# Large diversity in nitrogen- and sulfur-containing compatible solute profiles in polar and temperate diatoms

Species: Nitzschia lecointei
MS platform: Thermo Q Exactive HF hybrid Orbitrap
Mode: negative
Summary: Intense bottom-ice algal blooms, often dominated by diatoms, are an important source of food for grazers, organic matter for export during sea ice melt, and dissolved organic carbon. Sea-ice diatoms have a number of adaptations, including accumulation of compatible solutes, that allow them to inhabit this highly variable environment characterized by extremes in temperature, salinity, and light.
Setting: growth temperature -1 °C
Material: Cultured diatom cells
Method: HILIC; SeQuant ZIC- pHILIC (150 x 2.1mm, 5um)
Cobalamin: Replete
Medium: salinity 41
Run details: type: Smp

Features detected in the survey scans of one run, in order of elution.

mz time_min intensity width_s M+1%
272.925 17.21 1.4e5 17 -
176.932 17.22 1.6e5 58 -
87.044 17.22 9.1e4 8 -
191.093 17.24 1.1e5 8 -
85.028 17.26 1.2e5 12 -
159.030 17.26 8.0e4 6 -
60.967 17.27 6.9e5 6 -
61.017 17.27 3.1e5 10 -
134.981 17.27 2.3e5 12 -
141.018 17.27 9.7e4 10 -
114.935 17.29 1.5e5 136 -
112.998 17.32 1.5e5 15 -
280.906 17.32 1.0e5 9 -
95.024 17.33 7.0e5 5 -
82.040 17.33 6.5e5 6 -
150.066 17.33 6.5e5 6 -
171.067 17.33 6.5e5 6 -
65.997 17.33 6.4e5 4 -
123.055 17.33 6.2e5 6 -
110.035 17.33 6.2e5 4 -
159.067 17.33 6.1e5 8 -
157.051 17.33 5.8e5 8 -
107.024 17.33 5.7e5 5 -
124.051 17.33 5.7e5 4 -
108.019 17.33 5.4e5 4 -
175.062 17.33 5.2e5 6 -
147.067 17.33 4.7e5 5 -
186.078 17.33 4.5e5 6 -
111.055 17.33 4.4e5 4 -
189.078 17.33 4.2e5 8 -
138.066 17.33 4.1e5 4 -
111.019 17.33 4.0e5 4 -
149.046 17.33 3.9e5 7 -
119.024 17.33 3.7e5 7 -
93.008 17.33 3.5e5 5 -
187.062 17.33 3.4e5 4 -
144.056 17.33 3.0e5 5 -
160.051 17.33 2.8e5 6 -
190.073 17.33 2.6e5 5 -
116.024 17.33 2.6e5 22 -
202.073 17.33 2.4e5 8 -
133.040 17.33 2.4e5 10 -
113.035 17.33 2.3e5 36 -
173.083 17.33 2.3e5 30 -
89.013 17.33 2.2e5 15 -
94.029 17.33 2.2e5 11 -
227.447 17.33 2.1e5 10 -
164.046 17.33 2.0e5 13 -
138.030 17.33 2.0e5 10 -
135.055 17.33 1.9e5 8 -
188.057 17.33 1.9e5 8 -
166.062 17.33 1.9e5 6 -
117.018 17.33 1.8e5 30 -
110.024 17.33 1.6e5 21 -
123.019 17.33 1.6e5 8 -
196.062 17.33 1.5e5 6 -
174.067 17.33 1.4e5 10 -
161.083 17.33 1.3e5 12 -
210.078 17.33 1.3e5 7 -
88.003 17.33 1.3e5 23 -
113.023 17.33 1.2e5 24 -
203.094 17.33 1.2e5 9 -
225.089 17.33 1.1e5 5 -
206.952 17.35 2.1e5 44 -
96.969 17.38 1.3e5 7 -
179.057 17.38 1.1e5 8 -
60.979 17.40 2.1e5 7 -
61.115 17.44 5.5e5 28 -
90.009 17.44 4.6e5 10 -
198.078 17.44 2.4e5 16 -
173.046 17.44 2.0e5 8 -
184.062 17.44 1.5e5 23 -
222.915 17.44 1.1e5 12 -
115.075 17.46 1.4e5 41 -
272.925 17.46 1.2e5 14 -
133.984 17.49 1.7e5 57 -
249.970 17.49 1.5e5 89 -
143.107 17.49 1.1e5 11 -
72.008 17.51 1.2e5 10 -
165.078 17.52 1.7e5 9 -
200.094 17.52 1.1e5 6 -
152.917 17.52 9.1e4 11 -
61.010 17.54 1.7e5 17 -
141.019 17.54 9.8e4 7 -
190.974 17.55 1.8e5 64 -
61.027 17.57 3.3e5 11 -
227.443 17.57 1.9e5 20 -
61.002 17.58 5.9e5 5 -
159.030 17.60 7.3e4 7 -
185.083 17.62 1.2e5 10 -
123.901 17.62 1.0e5 30 -
60.869 17.63 6.2e5 11 -
138.019 17.63 9.7e4 16 -
61.004 17.65 2.7e5 24 -
61.017 17.65 1.9e5 8 -
99.008 17.65 9.6e4 12 -
107.024 17.69 7.1e5 9 -
108.019 17.69 6.5e5 4 -
65.997 17.69 6.1e5 14 -
124.051 17.69 5.6e5 4 -
111.055 17.69 4.9e5 10 -
110.035 17.69 4.8e5 10 -
97.040 17.69 4.0e5 6 -
99.019 17.69 3.8e5 10 -
93.008 17.69 3.7e5 19 -
69.008 17.69 3.2e5 12 -
113.035 17.69 2.6e5 7 -
96.056 17.69 2.5e5 13 -
152.046 17.69 2.4e5 10 -
150.030 17.69 2.2e5 9 -
135.055 17.69 2.1e5 11 -
139.050 17.69 2.0e5 18 -
173.046 17.69 1.9e5 14 -
94.029 17.69 1.9e5 30 -
156.056 17.69 1.8e5 11 -
84.019 17.69 1.8e5 8 -
134.071 17.69 1.8e5 14 -
123.019 17.69 1.8e5 14 -
112.039 17.69 1.7e5 8 -
160.062 17.69 1.6e5 9 -
201.078 17.69 1.5e5 14 -
127.050 17.69 1.4e5 7 -
101.060 17.69 1.2e5 13 -
191.093 17.69 1.2e5 7 -
174.067 17.69 1.1e5 13 -
61.115 17.71 5.9e5 10 -
61.027 17.71 2.9e5 16 -
87.019 17.71 1.7e5 47 -
100.039 17.71 1.5e5 37 -
120.019 17.73 1.7e5 10 -
112.998 17.73 1.7e5 44 -
119.060 17.73 1.6e5 11 -
184.062 17.73 1.6e5 10 -
142.040 17.73 1.5e5 7 -
178.062 17.73 1.5e5 10 -
164.082 17.73 1.1e5 12 -
157.051 17.74 6.6e5 7 -
120.056 17.74 6.2e5 10 -
175.062 17.74 4.6e5 10 -
116.024 17.74 3.1e5 12 -
146.072 17.74 3.0e5 8 -
119.024 17.74 2.7e5 13 -
144.056 17.74 2.2e5 11 -
216.089 17.74 2.2e5 18 -
133.040 17.74 2.1e5 12 -
89.013 17.74 2.1e5 7 -
210.078 17.74 1.6e5 5 -
171.067 17.76 6.1e5 8 -
133.051 17.76 5.8e5 9 -
107.043 17.76 4.8e5 8 -
90.009 17.76 4.8e5 8 -
186.078 17.76 4.5e5 10 -
162.067 17.76 4.3e5 9 -
149.046 17.76 4.3e5 9 -
189.078 17.76 4.0e5 14 -
121.040 17.76 3.7e5 9 -
125.035 17.76 3.6e5 10 -
76.003 17.76 2.6e5 11 -
146.035 17.76 2.6e5 10 -
172.062 17.76 2.5e5 10 -
160.051 17.76 2.4e5 17 -
117.018 17.76 2.0e5 21 -
228.089 17.76 1.9e5 6 -
190.073 17.76 1.9e5 14 -
191.057 17.76 1.7e5 13 -
147.030 17.76 1.4e5 7 -
166.061 17.76 1.3e5 12 -
200.057 17.76 1.2e5 9 -
188.058 17.76 1.1e5 10 -
149.035 17.76 1.1e5 10 -
200.094 17.76 1.0e5 6 -
191.975 17.76 1.0e5 11 -
161.082 17.77 1.4e5 10 -
60.957 17.79 2.6e5 10 -
60.967 17.81 4.0e5 14 -
238.949 17.81 2.0e5 73 -
280.906 17.81 1.3e5 9 -
61.115 17.82 5.3e5 14 -
114.055 17.82 1.5e5 51 -
72.992 17.82 1.4e5 21 -
61.010 17.84 1.7e5 5 -
60.973 17.84 1.7e5 29 -
272.924 17.85 9.9e4 7 -
113.023 17.87 1.2e5 36 -
96.969 17.88 1.7e5 5 -
188.954 17.93 1.6e5 87 -
171.012 17.93 1.5e5 53 -
111.008 17.93 1.0e5 10 -
101.060 17.93 1.0e5 14 -
215.074 17.95 2.9e5 10 -
143.107 17.95 1.5e5 43 -
88.003 17.95 1.2e5 38 -
174.974 17.95 1.0e5 6 -
61.027 17.98 2.8e5 13 -
188.057 18.00 1.5e5 9 -
166.054 18.00 1.3e5 8 -
115.075 18.01 1.3e5 11 -
90.009 18.03 2.6e5 14 -
227.447 18.03 2.1e5 21 -
110.043 18.04 1.6e5 18 -
